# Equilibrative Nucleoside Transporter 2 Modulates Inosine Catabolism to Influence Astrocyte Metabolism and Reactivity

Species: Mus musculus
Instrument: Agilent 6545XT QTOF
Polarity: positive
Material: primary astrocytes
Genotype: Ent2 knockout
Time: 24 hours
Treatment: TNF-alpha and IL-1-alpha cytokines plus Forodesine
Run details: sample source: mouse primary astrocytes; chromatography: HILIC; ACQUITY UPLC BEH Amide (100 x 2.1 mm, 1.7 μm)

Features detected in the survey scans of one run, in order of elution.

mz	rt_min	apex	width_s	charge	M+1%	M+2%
100.040	2.35	1.4e3	5	-	-	-
213.032	2.35	1.2e3	5	-	-	-
101.071	2.35	9.9e2	5	-	-	-
306.049	2.35	9.7e2	5	-	-	-
113.059	2.35	9.4e2	20	-	-	-
228.098	2.35	8.8e2	5	-	-	-
395.089	2.35	8.6e2	10	-	-	-
153.091	2.35	5.7e2	21	-	-	-
188.037	2.35	4.8e2	3	-	-	-
267.040	2.35	4.3e2	3	-	-	-
173.037	2.35	4.3e2	3	-	-	-
324.007	2.35	3.5e2	3	-	-	-
193.121	2.35	2.9e2	10	-	-	-
168.011	2.36	1.0e3	5	-	-	-
98.006	2.36	9.8e2	4	-	-	-
102.001	2.36	7.0e2	5	-	-	-
322.022	2.36	6.4e2	4	-	-	-
247.056	2.36	6.1e2	4	-	-	-
233.058	2.36	5.2e2	8	-	-	-
216.080	2.36	5.2e2	4	-	-	-
128.126	2.36	4.5e2	25	-	-	-
170.127	2.36	4.1e2	3	-	-	-
157.085	2.36	3.9e2	14	-	-	-
118.013	2.36	3.9e2	3	-	-	-
183.077	2.36	3.8e2	2	-	-	-
158.027	2.36	3.7e2	3	-	-	-
206.090	2.36	3.4e2	3	-	-	-
108.044	2.36	3.3e2	8	-	-	-
250.080	2.37	9.9e2	5	-	-	-
222.084	2.37	9.5e2	5	-	-	-
386.083	2.37	7.8e2	7	-	-	-
199.053	2.37	5.9e2	6	-	-	-
102.055	2.37	4.3e2	6	-	-	-
292.094	2.37	4.1e2	8	-	-	-
129.066	2.37	3.8e2	3	-	-	-
83.085	2.37	3.7e2	5	-	-	-
156.112	2.37	3.2e2	6	-	-	-
126.056	2.37	3.1e2	3	-	-	-
337.141	2.37	2.8e2	5	-	-	-
59.060	2.38	1.1e3	13	-	-	-
104.071	2.38	1.1e3	19	-	-	-
95.024	2.38	9.3e2	6	-	-	-
156.048	2.38	6.3e2	3	-	-	-
173.074	2.38	6.0e2	4	-	-	-
158.050	2.38	5.0e2	3	-	-	-
325.166	2.38	4.4e2	8	-	-	-
59.049	2.38	4.2e2	3	-	-	-
296.243	2.38	3.6e2	17	-	-	-
313.052	2.38	3.4e2	11	-	-	-
250.986	2.38	3.1e2	7	-	-	-
143.081	2.38	2.8e2	2	-	-	-
223.020	2.39	1.2e3	5	-	-	-
184.096	2.39	7.2e2	4	-	-	-
204.225	2.39	5.2e2	16	-	-	-
89.042	2.39	5.1e2	4	-	-	-
90.110	2.39	4.6e2	14	-	-	-
356.137	2.39	3.3e2	2	-	-	-
95.049	2.39	2.6e2	4	-	-	-
121.064	2.39	2.5e2	3	-	-	-
159.059	2.40	1.1e3	5	-	-	-
202.107	2.40	1.0e3	5	-	-	-
231.083	2.40	4.7e2	5	-	-	-
174.124	2.40	4.7e2	7	-	-	-
209.099	2.40	3.9e2	4	-	-	-
225.206	2.40	2.8e2	6	-	-	-
90.055	2.40	1.4e3	4	-	-	-
266.074	2.40	1.1e3	8	-	-	-
82.065	2.40	9.5e2	43	-	-	-
87.044	2.40	4.2e2	4	-	-	-
122.096	2.40	4.2e2	24	-	-	-
116.071	2.40	4.1e2	17	-	-	-
157.169	2.40	3.9e2	17	-	-	-
197.176	2.40	3.8e2	5	-	-	-
108.080	2.40	3.6e2	11	-	-	-
124.024	2.41	5.1e2	24	-	-	-
212.992	2.41	5.0e2	3	-	-	-
104.106	2.41	3.7e2	19	-	-	-
118.122	2.41	3.3e2	11	-	-	-
109.076	2.42	1.2e3	10	-	-	-
100.076	2.42	8.2e2	7	-	-	-
261.174	2.42	2.8e2	4	-	-	-
216.031	2.43	5.7e2	8	-	-	-
134.081	2.43	5.4e2	5	-	-	-
89.059	2.43	3.8e2	3	-	-	-
156.139	2.43	3.4e2	7	-	-	-
193.120	2.44	7.0e2	4	-	-	-
216.171	2.44	5.5e2	3	-	-	-
98.975	2.45	1.4e3	28	-	-	-
128.953	2.45	1.0e3	9	-	-	-
160.901	2.45	5.3e2	8	-	-	-
144.927	2.45	9.1e2	8	-	-	-
162.013	2.48	5.3e2	4	-	-	-
271.194	2.49	4.4e2	18	-	-	-
143.154	2.49	4.4e2	44	-	-	-
85.050	2.49	4.0e2	9	-	-	-
230.134	2.49	2.6e2	4	-	-	-
78.005	2.50	6.6e2	13	-	-	-
96.010	2.50	5.3e2	11	-	-	-
519.381	2.50	3.9e2	14	-	-	-
201.012	2.50	1.0e3	4	-	-	-
135.068	2.50	8.9e2	5	-	-	-
342.122	2.50	8.8e2	3	-	-	-
159.002	2.50	7.8e2	3	-	-	-
225.131	2.50	5.5e2	44	-	-	-
153.009	2.50	5.1e2	12	-	-	-
296.243	2.50	4.1e2	7	-	-	-
297.961	2.50	3.3e2	4	-	-	-
237.195	2.50	3.3e2	10	-	-	-
185.015	2.51	7.8e2	8	-	-	-
134.060	2.51	5.3e2	12	-	-	-
275.979	2.51	5.3e2	6	-	-	-
181.005	2.51	5.1e2	12	-	-	-
113.115	2.51	4.4e2	21	-	-	-
198.196	2.52	8.9e2	20	-	-	-
262.002	2.52	6.3e2	5	-	-	-
198.123	2.52	4.1e2	5	-	-	-
109.064	2.52	3.7e2	3	-	-	-
86.060	2.53	1.1e3	4	-	-	-
172.181	2.53	4.1e2	16	-	-	-
281.988	2.53	3.7e2	12	-	-	-
117.023	2.53	2.8e2	8	-	-	-
198.087	2.54	7.0e2	2	-	-	-
140.126	2.54	3.8e2	4	-	-	-
108.080	2.54	3.1e2	7	-	-	-
300.100	2.55	9.1e2	3	-	-	-
221.059	2.55	5.2e2	3	-	-	-
90.110	2.55	4.1e2	7	-	-	-
259.166	2.55	3.7e2	2	-	-	-
374.023	2.55	1.1e3	3	-	-	-
389.995	2.55	4.6e2	2	-	-	-
196.169	2.55	3.8e2	18	-	-	-
305.025	2.55	3.7e2	2	-	-	-
159.065	2.56	1.5e3	11	-	-	-
130.141	2.56	8.0e2	21	-	-	-
121.040	2.57	4.5e2	9	-	-	-
156.112	2.57	3.4e2	6	-	-	-
139.050	2.58	1.4e3	3	-	-	-
86.032	2.58	3.6e2	5	-	-	-
95.060	2.59	1.3e3	2	-	-	-
283.069	2.59	8.5e2	3	-	-	-
299.042	2.59	5.6e2	2	-	-	-
134.118	2.59	3.8e2	8	-	-	-
96.068	2.59	3.5e2	6	-	-	-
112.095	2.59	3.0e2	9	-	-	-
331.109	2.60	1.0e3	2	-	-	-
219.043	2.60	6.4e2	5	-	-	-
159.115	2.60	5.6e2	12	-	-	-
277.061	2.60	5.1e2	4	-	-	-
318.237	2.61	8.1e2	3	-	-	-
58.029	2.61	6.1e2	3	-	-	-
170.989	2.61	3.4e2	6	-	-	-
168.150	2.61	3.4e2	3	-	-	-
303.185	2.62	9.8e2	4	-	-	-
143.117	2.63	6.8e2	9	-	-	-
156.139	2.63	5.7e2	6	-	-	-
383.183	2.63	4.6e2	8	-	-	-
342.234	2.63	4.4e2	18	-	-	-
454.220	2.64	5.5e2	7	-	-	-
410.230	2.64	4.4e2	3	-	-	-
122.096	2.65	4.2e2	19	-	-	-
178.086	2.65	1.1e3	8	-	-	-
197.176	2.65	9.4e2	4	-	-	-
149.023	2.65	5.3e2	13	-	-	-
127.075	2.65	4.4e2	10	-	-	-
342.194	2.66	9.0e2	2	-	-	-
186.087	2.66	6.1e2	4	-	-	-
152.057	2.66	5.0e2	8	-	-	-
124.076	2.66	4.5e2	14	-	-	-
114.066	2.66	4.5e2	18	-	-	-
140.069	2.67	5.0e2	9	-	-	-
101.108	2.67	2.5e2	3	-	-	-
223.976	2.68	6.2e2	12	-	-	-
100.076	2.68	5.6e2	16	-	-	-
116.016	2.69	9.4e2	3	-	-	-
130.159	2.69	8.1e2	43	-	-	-
109.101	2.69	5.0e2	15	-	-	-
123.055	2.70	9.9e2	8	-	-	-
102.055	2.70	8.3e2	11	-	-	-
81.045	2.70	4.8e2	10	-	-	-
99.055	2.70	4.3e2	3	-	-	-
196.168	2.70	2.9e2	5	-	-	-
95.086	2.70	7.0e2	11	-	-	-
231.025	2.70	4.3e2	41	-	-	-
109.064	2.70	4.2e2	10	-	-	-
90.110	2.70	4.1e2	9	-	-	-
399.346	2.70	3.7e2	13	-	-	-
316.981	2.71	7.1e2	10	-	-	-
152.070	2.71	5.7e2	21	-	-	-
59.073	2.71	3.4e2	3	-	-	-
244.077	2.71	2.6e2	3	-	-	-
117.077	2.72	5.6e2	2	-	-	-
169.086	2.72	5.2e2	14	-	-	-
201.101	2.73	6.2e2	14	-	-	-
160.107	2.73	6.1e2	7	-	-	-
139.075	2.73	5.5e2	14	-	-	-
137.097	2.73	4.4e2	11	-	-	-
107.086	2.73	4.0e2	8	-	-	-
427.376	2.73	3.5e2	9	-	-	-
393.285	2.73	3.0e2	14	-	-	-
122.081	2.74	1.2e3	13	-	-	-
